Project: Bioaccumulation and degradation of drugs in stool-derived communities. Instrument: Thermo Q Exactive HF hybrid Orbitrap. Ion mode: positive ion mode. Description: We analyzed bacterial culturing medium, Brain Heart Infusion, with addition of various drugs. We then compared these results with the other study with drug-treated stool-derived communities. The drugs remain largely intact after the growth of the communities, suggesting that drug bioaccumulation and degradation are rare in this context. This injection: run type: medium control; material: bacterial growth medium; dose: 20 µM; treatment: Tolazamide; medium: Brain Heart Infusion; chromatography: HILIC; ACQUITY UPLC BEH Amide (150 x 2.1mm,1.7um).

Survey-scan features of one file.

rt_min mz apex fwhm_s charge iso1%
0.55 384.2129 4.0e6 5 1 22
0.55 80.0211 2.0e6 2 - -
0.55 112.0759 1.8e6 5 - -
0.55 301.2123 1.8e6 2 - -
0.55 169.0608 1.7e6 2 - -
0.55 152.0343 1.7e6 2 - -
0.55 167.0816 1.6e6 2 - -
0.55 230.1389 1.3e6 4 - -
0.55 258.1457 1.0e6 3 - -
0.55 233.9883 8.7e5 3 - -
0.55 241.0271 8.3e5 2 - -
0.55 398.2648 6.4e5 2 - -
0.55 402.0751 6.4e5 2 - -
0.55 273.1446 5.0e5 2 - -
0.55 289.1573 3.8e5 2 - -
0.55 335.1967 3.6e5 4 - -
0.55 224.0918 3.5e5 4 - -
0.56 361.0483 4.2e6 2 1 21
0.56 117.0059 3.9e6 2 - -
0.56 196.9566 3.4e6 3 - -
0.56 217.9773 2.9e6 2 - -
0.56 175.9827 2.7e6 6 - -
0.56 319.1864 2.1e6 5 - -
0.56 199.1442 1.2e6 3 - -
0.56 308.1342 6.0e5 1 - -
0.56 147.0074 3.6e6 2 - -
0.56 453.3073 1.2e6 3 - -
0.56 232.0639 1.0e6 4 - -
0.56 224.1394 4.0e5 2 - -
0.57 134.9564 1.4e6 4 - -
0.57 365.9030 3.0e6 3 - -
0.57 324.8763 2.4e6 2 - -
0.57 97.0400 2.3e6 4 - -
0.57 223.9684 1.8e6 4 - -
0.57 176.9505 1.1e6 2 - -
0.58 62.9904 2.9e6 7 - -
0.58 158.0634 2.3e6 7 - -
0.59 145.9857 4.1e6 3 - -
0.59 157.0730 3.3e6 2 - -
0.59 165.5011 2.9e6 5 - -
